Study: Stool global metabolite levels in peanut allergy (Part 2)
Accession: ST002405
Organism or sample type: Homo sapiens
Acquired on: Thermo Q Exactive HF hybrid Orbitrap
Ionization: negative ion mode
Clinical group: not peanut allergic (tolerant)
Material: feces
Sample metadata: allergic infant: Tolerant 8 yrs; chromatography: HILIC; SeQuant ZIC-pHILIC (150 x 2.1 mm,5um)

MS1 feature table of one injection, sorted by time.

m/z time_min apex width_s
279.098 8.80 9.3e4 29
182.045 8.80 9.2e4 18
210.077 8.80 8.3e4 17
127.039 8.80 7.5e4 5
81.045 8.80 5.7e4 10
171.077 8.80 5.0e4 6
122.024 8.80 4.5e4 8
239.092 8.82 2.9e5 14
193.071 8.82 2.8e5 18
455.177 8.82 2.4e5 17
154.036 8.82 2.2e5 14
363.120 8.82 2.0e5 12
267.062 8.82 1.7e5 14
151.058 8.82 1.5e5 15
197.081 8.82 1.4e5 16
275.125 8.82 9.0e4 24
98.036 8.82 7.6e4 11
199.061 8.82 7.4e4 15
132.066 8.82 6.8e4 14
193.097 8.82 6.3e4 21
193.050 8.82 5.8e4 16
135.045 8.82 5.3e4 11
186.076 8.82 5.0e4 28
199.008 8.82 4.6e4 16
117.055 8.82 4.5e4 13
278.124 8.84 1.3e5 16
85.029 8.84 5.9e4 9
186.077 8.84 4.8e4 24
201.088 8.87 1.3e5 27
150.056 8.87 1.1e5 18
204.087 8.87 5.8e4 27
133.050 8.89 2.7e5 14
150.042 8.89 1.8e5 13
214.072 8.89 8.0e4 24
204.087 8.89 7.8e4 20
102.055 8.89 7.7e4 23
171.077 8.89 5.2e4 8
127.039 8.89 5.1e4 26
91.039 8.91 3.3e5 28
387.202 8.91 6.7e4 20
231.087 8.93 1.3e5 24
128.395 8.93 6.7e4 15
145.061 8.95 1.4e5 32
131.090 8.95 1.3e5 25
100.039 8.95 6.7e4 33
237.061 8.98 8.4e4 27
379.056 8.98 6.6e4 20
108.049 8.98 6.4e4 15
158.045 8.98 6.3e4 18
95.979 8.98 5.6e4 28
102.055 8.98 5.3e4 19
229.071 8.98 4.5e4 30
138.066 8.98 4.4e4 9
116.093 9.00 3.0e5 7
116.048 9.00 3.0e5 7
209.066 9.00 2.4e5 38
175.061 9.00 1.1e5 36
181.017 9.00 9.7e4 11
283.068 9.00 8.7e4 16
143.071 9.00 7.7e4 21
243.146 9.00 6.1e4 18
360.177 9.03 9.4e4 23
316.151 9.03 9.3e4 28
179.035 9.03 7.7e4 30
405.119 9.03 6.2e4 16
107.041 9.03 5.1e4 11
118.075 9.03 4.7e4 8
238.072 9.03 4.6e4 21
213.088 9.05 7.1e4 20
448.113 9.05 6.6e4 19
351.086 9.05 5.1e4 24
202.072 9.08 2.3e5 25
242.067 9.08 9.8e4 21
185.012 9.08 5.9e4 14
100.040 9.08 5.1e4 15
206.066 9.08 5.0e4 14
187.061 9.08 4.5e4 14
135.044 9.08 4.5e4 11
286.188 9.11 1.9e5 29
215.092 9.11 1.7e5 25
293.114 9.11 1.5e5 17
117.068 9.11 1.3e5 10
110.024 9.11 1.2e5 14
90.970 9.11 1.1e5 43
206.013 9.11 1.1e5 17
129.055 9.11 6.8e4 21
294.084 9.11 5.7e4 20
147.029 9.13 1.9e5 15
259.119 9.13 1.6e5 15
121.029 9.13 1.5e5 22
103.039 9.13 1.1e5 17
206.012 9.13 1.1e5 20
172.025 9.13 1.1e5 14
285.036 9.13 9.3e4 12
252.080 9.13 8.2e4 58
115.774 9.13 7.8e4 8
204.030 9.13 7.0e4 17
116.368 9.13 6.8e4 11
80.011 9.13 6.1e4 43
248.060 9.13 6.0e4 11
273.110 9.13 5.0e4 12
267.109 9.13 4.5e4 17
293.069 9.13 4.5e4 15
119.034 9.16 2.6e5 14
601.235 9.16 1.8e5 18
259.072 9.16 1.2e5 17
106.021 9.16 1.1e5 17
180.059 9.16 5.4e4 14
587.147 9.16 5.2e4 18
551.129 9.16 4.8e4 19
103.039 9.18 1.6e5 15
155.001 9.18 1.3e5 13
219.031 9.18 1.1e5 9
228.088 9.18 8.1e4 12
160.039 9.18 7.8e4 13
131.071 9.18 7.5e4 28
199.170 9.18 6.8e4 10
129.019 9.18 6.5e4 11
244.022 9.18 5.2e4 14
359.230 9.18 4.5e4 36
294.099 9.18 4.5e4 12
398.130 9.21 1.7e5 24
173.056 9.21 1.5e5 16
276.109 9.21 1.4e5 16
105.038 9.21 1.3e5 15
88.039 9.21 1.3e5 45
400.089 9.21 9.7e4 13
227.084 9.21 8.9e4 20
254.078 9.21 8.1e4 12
321.082 9.21 7.4e4 21
128.035 9.21 6.7e4 16
513.136 9.21 6.7e4 10
518.118 9.21 5.0e4 6
145.050 9.21 5.0e4 12
235.170 9.21 4.8e4 23
104.999 9.23 1.1e5 10
125.035 9.23 1.1e5 14
176.998 9.23 9.3e4 4
96.969 9.23 7.5e4 36
282.084 9.23 7.3e4 16
131.045 9.23 6.8e4 13
340.115 9.23 6.3e4 20
311.098 9.23 6.0e4 36
122.024 9.23 5.9e4 28
263.058 9.23 5.7e4 19
173.045 9.23 5.6e4 12
204.051 9.23 5.2e4 23
201.124 9.23 5.2e4 14
80.964 9.23 4.9e4 31
93.000 9.23 4.8e4 11
96.976 9.23 4.6e4 32
177.082 9.26 1.1e5 14
313.050 9.26 6.4e4 13
222.098 9.26 5.6e4 16
165.019 9.26 5.3e4 27
130.113 9.26 4.9e4 54
129.061 9.28 1.6e5 18
237.088 9.28 1.2e5 29
311.088 9.28 1.2e5 16
203.067 9.28 1.1e5 44
95.979 9.28 7.4e4 46
468.136 9.28 6.9e4 13
155.040 9.28 5.6e4 11
103.998 9.28 4.6e4 10
135.044 9.28 4.6e4 7
146.082 9.28 4.6e4 15
115.076 9.31 2.0e5 21
101.060 9.31 1.5e5 59
241.108 9.31 1.4e5 14
277.086 9.31 1.2e5 17
429.125 9.31 1.0e5 23
258.109 9.31 9.6e4 23
219.051 9.31 7.5e4 27
369.049 9.31 5.9e4 16
209.056 9.31 5.5e4 14
373.187 9.31 5.4e4 14
355.088 9.31 5.1e4 17
371.065 9.31 4.7e4 35
197.045 9.31 4.6e4 23
272.078 9.33 2.3e5 21
166.054 9.33 2.0e5 20
165.040 9.33 1.5e5 14
197.056 9.33 1.1e5 16
174.040 9.33 8.8e4 14
324.130 9.33 5.6e4 16
200.056 9.33 5.6e4 19
275.077 9.35 2.4e5 18
159.101 9.35 1.2e5 15
343.210 9.35 5.1e4 11
242.103 9.35 4.4e4 10
216.098 9.38 1.6e5 21
121.029 9.38 1.4e5 23
171.041 9.38 1.3e5 16
213.076 9.38 6.1e4 18
246.062 9.38 6.0e4 17
176.056 9.38 5.6e4 15
239.115 9.38 4.7e4 16
170.045 9.38 4.4e4 16
120.069 9.40 1.9e5 8
173.045 9.40 7.1e4 18
129.019 9.40 6.8e4 14
123.901 9.40 5.5e4 32
154.048 9.40 4.5e4 10
135.534 9.40 4.5e4 14
199.028 9.42 2.3e5 20
501.146 9.42 9.9e4 23
132.066 9.42 9.1e4 20
243.087 9.42 6.4e4 15
186.077 9.42 5.7e4 12
117.055 9.42 5.7e4 28
375.141 9.42 5.6e4 23
180.111 9.42 5.5e4 7
313.104 9.42 5.0e4 20
143.045 9.42 4.9e4 10
225.007 9.44 2.9e5 15
120.069 9.44 1.9e5 11
216.033 9.44 1.4e5 17
131.090 9.44 1.2e5 28
386.094 9.44 1.1e5 17
125.035 9.44 1.0e5 24
177.076 9.44 6.7e4 17
248.078 9.44 6.3e4 14
185.081 9.44 4.9e4 17
142.050 9.44 4.8e4 21
114.033 9.47 2.6e5 16
314.073 9.47 1.1e5 20
171.138 9.47 7.3e4 26
246.044 9.47 6.9e4 15
128.035 9.47 6.4e4 16
117.018 9.47 5.3e4 19
103.998 9.47 5.2e4 10
122.024 9.47 4.7e4 32
180.022 9.49 2.2e5 10
203.092 9.49 1.0e5 18
238.120 9.49 8.3e4 16
301.056 9.49 7.4e4 21
285.109 9.49 6.6e4 13
431.140 9.49 5.4e4 26
387.188 9.49 5.3e4 19
76.969 9.49 4.8e4 31
190.072 9.51 2.3e5 16
244.094 9.51 2.2e5 13
114.077 9.51 1.9e5 14
259.082 9.51 1.7e5 17
115.076 9.51 1.6e5 7
346.162 9.51 1.4e5 21
237.061 9.51 1.2e5 23
363.109 9.51 1.1e5 20
151.026 9.51 9.4e4 9
260.077 9.51 8.4e4 19
95.979 9.51 7.6e4 32
306.120 9.51 7.4e4 28
96.969 9.51 6.3e4 41
315.120 9.51 6.0e4 12
504.172 9.51 6.0e4 9
286.093 9.51 5.6e4 17
211.061 9.51 5.1e4 16
229.083 9.51 4.8e4 17
311.136 9.51 4.5e4 7
216.051 9.51 4.5e4 16
169.017 9.54 2.7e5 13
246.109 9.54 1.9e5 18
361.140 9.54 1.5e5 10
170.996 9.54 1.4e5 13
171.077 9.54 1.4e5 45
337.095 9.54 1.3e5 18
295.103 9.54 1.2e5 28
303.072 9.54 8.0e4 19
201.040 9.54 7.6e4 21
270.098 9.54 7.0e4 16
309.083 9.54 6.8e4 36
163.039 9.54 6.6e4 11
232.130 9.54 5.8e4 12
301.104 9.54 5.8e4 32
299.044 9.54 5.8e4 21
351.086 9.54 5.4e4 13
261.098 9.54 5.1e4 10
307.104 9.54 4.8e4 21
145.050 9.54 4.7e4 34
432.151 9.54 4.5e4 10
216.124 9.56 2.1e5 14
200.067 9.56 2.0e5 15
383.123 9.56 1.8e5 12
165.055 9.56 9.9e4 26
250.093 9.56 9.8e4 13
210.077 9.56 9.4e4 17
330.119 9.56 7.9e4 15
321.065 9.56 7.7e4 14
400.146 9.56 7.2e4 18
503.162 9.56 6.9e4 16
415.231 9.56 5.9e4 21
231.087 9.56 5.8e4 32
121.559 9.56 5.8e4 7
256.083 9.56 5.6e4 25
92.021 9.56 5.2e4 30
304.050 9.56 5.2e4 8
271.083 9.56 4.9e4 20
587.147 9.56 4.6e4 13
339.110 9.56 4.4e4 9
185.012 9.56 4.4e4 13
154.014 9.59 1.2e5 23
125.035 9.59 1.0e5 18
273.062 9.59 8.8e4 18
226.072 9.59 6.5e4 17
181.063 9.59 6.4e4 14
308.078 9.59 6.2e4 10
117.055 9.59 5.9e4 11
289.093 9.59 5.1e4 26
181.060 9.59 5.0e4 15
279.072 9.59 4.6e4 25
220.046 9.59 4.5e4 4
278.124 9.61 1.1e5 15
257.114 9.61 7.8e4 18
373.173 9.61 7.3e4 24
332.146 9.61 6.5e4 19
345.214 9.61 5.7e4 25
184.061 9.61 5.3e4 25
115.039 9.61 5.2e4 52
101.060 9.64 1.8e5 21
317.051 9.64 1.6e5 20
261.109 9.64 7.9e4 12
179.012 9.64 7.4e4 19
325.114 9.64 6.8e4 42
163.040 9.64 6.8e4 6
131.071 9.64 6.5e4 23
373.112 9.64 5.1e4 8
159.041 9.64 4.9e4 15
347.084 9.67 2.8e5 12
458.116 9.67 1.2e5 11
115.076 9.67 1.2e5 9
271.094 9.67 8.0e4 24
239.104 9.67 7.7e4 15
293.088 9.69 1.9e5 83
86.036 9.69 1.8e5 11
157.123 9.69 1.6e5 33
217.108 9.69 1.6e5 12
258.062 9.69 1.5e5 17
212.056 9.69 1.2e5 21
413.142 9.69 9.6e4 13
268.130 9.69 8.0e4 17
162.077 9.69 7.2e4 12
357.104 9.69 6.7e4 22
96.976 9.69 5.6e4 37
370.077 9.69 5.3e4 10
291.072 9.69 5.2e4 35
128.035 9.72 6.7e4 10
336.046 9.72 4.6e4 12
85.028 9.74 1.4e5 27
176.998 9.74 9.3e4 24
165.055 9.74 8.8e4 12
230.017 9.74 8.7e4 14
385.075 9.74 7.9e4 14
187.061 9.74 6.1e4 30
105.019 9.74 5.6e4 18
355.088 9.77 2.8e5 10
189.002 9.77 2.8e5 13
91.039 9.77 2.0e5 16
121.029 9.77 1.3e5 39
182.031 9.77 1.2e5 13
224.067 9.77 1.1e5 15
115.076 9.77 1.0e5 6
357.031 9.77 8.1e4 12
240.036 9.77 7.6e4 13
244.082 9.77 7.0e4 28
196.072 9.77 6.5e4 16
274.093 9.77 6.4e4 12
363.073 9.77 5.3e4 9
238.072 9.77 4.9e4 16
168.018 9.79 2.9e5 14
251.003 9.79 1.3e5 15
377.088 9.79 6.1e4 14
387.141 9.79 6.0e4 24
369.050 9.79 5.7e4 15
236.077 9.79 5.5e4 14
233.103 9.79 4.9e4 13
398.130 9.81 1.9e5 13
243.098 9.81 1.3e5 21
227.056 9.81 9.7e4 19
131.090 9.81 9.2e4 13
299.088 9.81 8.3e4 16
271.130 9.81 8.2e4 19
276.139 9.81 5.8e4 15
173.056 9.81 5.8e4 13
277.056 9.81 5.7e4 33
115.039 9.81 5.2e4 29
399.151 9.81 4.8e4 31
283.078 9.84 2.2e5 41
316.151 9.84 1.7e5 33
333.069 9.84 1.5e5 10
147.029 9.84 1.1e5 16
315.204 9.84 1.0e5 30
118.050 9.84 8.8e4 8
175.024 9.84 4.5e4 42
239.056 9.86 2.2e5 15
241.108 9.86 2.1e5 15
171.066 9.86 1.2e5 15
158.045 9.86 8.3e4 13
343.088 9.86 6.5e4 10
221.045 9.86 6.4e4 18
122.024 9.86 5.7e4 13
